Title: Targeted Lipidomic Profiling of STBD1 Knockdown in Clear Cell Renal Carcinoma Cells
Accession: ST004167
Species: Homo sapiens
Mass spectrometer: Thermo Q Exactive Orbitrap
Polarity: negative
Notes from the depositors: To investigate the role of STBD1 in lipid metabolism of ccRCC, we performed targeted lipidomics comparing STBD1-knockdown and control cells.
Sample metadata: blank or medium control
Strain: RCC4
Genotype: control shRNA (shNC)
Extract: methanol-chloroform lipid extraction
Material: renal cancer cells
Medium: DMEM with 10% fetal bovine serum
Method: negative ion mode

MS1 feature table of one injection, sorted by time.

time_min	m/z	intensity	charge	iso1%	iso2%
10.42	328.169	1.6e4	-	-	-
10.42	223.839	1.5e4	-	-	-
10.42	893.534	1.5e4	-	-	-
10.42	1106.465	1.3e4	-	-	-
10.44	962.679	7.7e4	-	-	-
10.44	980.523	7.6e4	-	-	-
10.44	629.481	6.1e4	-	-	-
10.44	930.507	5.7e4	1	77	56
10.44	784.505	4.3e4	-	-	-
10.44	902.505	3.9e4	1	67	-
10.44	852.488	3.2e4	-	-	-
10.44	998.495	2.7e4	-	-	-
10.44	970.491	2.7e4	1	91	-
10.44	920.476	2.1e4	-	-	-
10.44	280.938	1.7e4	-	-	-
10.44	992.479	1.5e4	-	-	-
10.44	269.140	1.4e4	-	-	-
10.47	934.655	4.4e4	-	-	-
10.50	588.898	5.5e4	-	-	-
10.50	265.851	2.9e4	-	-	-
10.50	582.881	2.6e4	-	-	-
10.50	217.865	2.4e4	-	-	-
10.50	1020.575	1.7e4	-	-	-
10.50	307.852	1.7e4	-	-	-
10.50	656.886	1.5e4	-	-	-
10.50	507.876	1.4e4	-	-	-
10.50	512.167	1.3e4	-	-	-
10.50	239.165	1.3e4	-	-	-
10.52	906.507	6.1e4	1	36	-
10.52	272.231	1.8e4	-	-	-
10.52	828.490	1.7e4	-	-	-
10.52	504.865	1.7e4	-	-	-
10.52	207.836	1.7e4	-	-	-
10.52	299.223	1.3e4	-	-	-
10.52	724.873	1.2e4	-	-	-
10.52	327.859	1.1e4	-	-	-
10.55	838.518	1.0e5	1	40	-
10.55	803.630	7.7e4	1	40	-
10.55	1014.710	7.7e4	1	50	-
10.55	1010.554	5.9e4	1	53	-
10.55	655.497	4.1e4	-	-	-
10.55	1078.541	4.0e4	-	-	-
10.55	760.505	3.6e4	-	-	-
10.55	871.620	3.2e4	-	-	-
10.55	974.498	3.1e4	-	-	-
10.55	976.627	3.0e4	-	-	-
10.55	248.987	2.8e4	-	-	-
10.55	935.660	2.4e4	-	-	-
10.55	932.535	2.4e4	-	-	-
10.55	797.567	2.3e4	-	-	-
10.55	308.917	2.1e4	-	-	-
10.55	832.503	1.7e4	-	-	-
10.55	214.145	1.3e4	-	-	-
10.58	888.535	9.2e4	1	44	-
10.58	956.522	4.5e4	-	-	-
10.58	339.233	4.1e4	-	-	-
10.58	289.886	3.1e4	-	-	-
10.58	864.544	2.8e4	-	-	-
10.58	798.563	2.6e4	-	-	-
10.58	499.365	1.8e4	-	-	-
10.58	205.988	1.7e4	-	-	-
10.58	309.207	1.5e4	-	-	-
10.58	947.498	1.4e4	-	-	-
10.61	842.592	1.2e5	1	52	-
10.61	846.562	8.7e4	1	73	-
10.61	229.874	6.2e4	-	-	-
10.61	914.550	4.5e4	1	62	-
10.61	201.940	3.2e4	-	-	-
10.61	982.529	2.0e4	-	-	-
10.61	271.155	1.9e4	-	-	-
10.61	228.160	1.9e4	-	-	-
10.61	303.092	1.8e4	-	-	-
10.61	864.577	1.4e4	-	-	-
10.61	746.573	1.4e4	-	-	-
10.61	402.885	1.1e4	-	-	-
10.63	239.949	7.4e4	-	-	-
10.63	862.559	3.2e4	-	-	-
10.63	863.562	3.1e4	-	-	-
10.63	295.228	3.1e4	-	-	-
10.63	231.871	3.0e4	-	-	-
10.63	1106.564	3.0e4	-	-	-
10.63	1014.573	2.8e4	1	62	-
10.63	1214.106	2.7e4	-	-	-
10.63	250.981	2.5e4	-	-	-
10.63	802.598	2.5e4	-	-	-
10.63	1043.531	2.3e4	-	-	-
10.63	1163.518	2.0e4	-	-	-
10.63	327.218	1.9e4	-	-	-
10.63	271.007	1.9e4	-	-	-
10.63	840.574	1.3e4	-	-	-
10.63	936.548	1.2e4	-	-	-
10.66	849.598	1.0e5	1	56	16
10.66	962.565	7.4e4	1	47	-
10.66	239.903	7.3e4	-	-	-
10.66	1620.217	7.2e4	1	89	53
10.66	917.584	7.0e4	1	47	-
10.66	916.581	5.5e4	-	-	-
10.66	884.568	4.8e4	1	50	-
10.66	248.810	3.8e4	-	-	-
10.66	249.138	3.7e4	-	-	-
10.66	335.891	3.5e4	-	-	-
10.66	1647.233	2.5e4	-	-	-
10.66	774.593	2.4e4	-	-	-
10.66	1082.562	2.2e4	1	64	-
10.66	247.983	2.2e4	-	-	-
10.66	299.961	1.7e4	-	-	-
10.66	1004.539	1.7e4	-	-	-
10.66	299.187	1.6e4	-	-	-
10.66	207.931	1.4e4	-	-	-
10.66	972.518	1.3e4	-	-	-
10.66	207.102	1.3e4	-	-	-
10.69	1026.542	8.9e4	1	58	52
10.69	836.542	6.5e4	1	62	-
10.69	848.595	6.4e4	-	-	-
10.69	946.587	5.2e4	1	52	-
10.69	984.564	4.5e4	-	-	-
10.69	255.233	4.0e4	-	-	-
10.69	1052.549	3.9e4	1	90	-
10.69	283.265	3.7e4	-	-	-
10.69	210.949	3.5e4	-	-	-
10.69	1091.521	3.4e4	1	60	-
10.69	738.545	3.4e4	-	-	-
10.69	1688.203	3.4e4	1	122	90
10.69	1130.572	3.1e4	-	-	-
10.69	923.648	3.0e4	-	-	-
10.69	1756.190	2.8e4	1	129	-
10.69	230.956	2.8e4	-	-	-
10.69	904.531	2.7e4	-	-	-
10.69	1159.511	2.7e4	-	-	-
10.69	1230.504	2.6e4	-	-	-
10.69	846.602	2.6e4	-	-	-
10.69	377.273	2.5e4	-	-	-
10.69	502.138	2.0e4	-	-	-
10.69	493.243	2.0e4	-	-	-
10.69	285.909	1.6e4	-	-	-
10.69	799.609	1.6e4	-	-	-
10.69	317.880	1.4e4	-	-	-
10.69	346.018	1.3e4	-	-	-
10.69	297.207	1.2e4	-	-	-
10.71	1172.545	1.0e5	1	37	-
10.71	361.164	7.4e4	1	21	-
10.71	1030.552	6.9e4	1	62	20
10.71	829.645	6.9e4	1	50	-
10.71	1094.528	5.7e4	1	60	48
10.71	1062.588	5.3e4	-	-	-
10.71	1098.539	5.2e4	-	-	-
10.71	985.572	4.8e4	1	58	-
10.71	1240.532	4.3e4	1	59	-
10.71	1166.528	4.2e4	1	42	-
10.71	381.280	3.6e4	-	-	-
10.71	1234.515	3.1e4	-	-	-
10.71	1156.501	2.3e4	-	-	-
10.71	283.228	2.2e4	-	-	-
10.71	1308.520	2.0e4	-	-	-
10.71	1227.499	1.8e4	-	-	-
10.71	254.927	1.5e4	-	-	-
10.71	225.960	1.5e4	-	-	-
10.71	228.960	1.5e4	-	-	-
10.71	239.092	1.4e4	-	-	-
10.71	1302.501	1.4e4	-	-	-
10.74	888.575	6.3e4	1	43	-
10.74	866.649	2.9e4	-	-	-
10.74	1121.546	2.9e4	-	-	-
10.74	341.270	2.7e4	-	-	-
10.74	867.654	2.7e4	-	-	-
10.74	1265.982	1.8e4	-	-	-
10.74	227.894	1.3e4	-	-	-
10.74	328.904	1.1e4	-	-	-
10.77	724.520	1.0e5	-	-	-
10.77	678.529	8.0e4	1	43	-
10.77	644.463	5.6e4	-	-	-
10.77	1162.516	3.3e4	-	-	-
10.77	647.465	2.6e4	-	-	-
10.77	956.562	2.2e4	-	-	-
10.77	289.129	1.4e4	-	-	-
10.77	249.964	1.1e4	-	-	-
10.79	1120.537	2.3e4	-	-	-
10.79	656.886	1.6e4	-	-	-
10.79	296.891	1.6e4	-	-	-
10.82	786.528	1.0e5	1	46	-
10.82	520.910	6.6e4	-	-	-
10.82	854.514	4.5e4	-	-	-
10.82	582.881	3.3e4	-	-	-
10.82	248.986	3.2e4	-	-	-
10.82	1493.929	3.1e4	-	-	-
10.82	578.870	2.1e4	-	-	-
10.85	804.613	7.3e4	1	53	-
10.85	894.629	3.9e4	-	-	-
10.85	688.529	1.9e4	-	-	-
10.85	219.066	1.3e4	-	-	-
10.88	1534.897	1.1e5	1	77	39
10.88	868.613	8.8e4	1	54	-
10.88	888.536	5.7e4	1	46	-
10.88	1602.884	5.1e4	-	-	-
10.88	1532.162	3.2e4	1	91	-
10.88	202.939	3.2e4	-	-	-
10.88	956.521	2.8e4	-	-	-
10.88	207.139	2.3e4	-	-	-
10.88	222.878	1.7e4	-	-	-
10.88	309.208	1.2e4	-	-	-
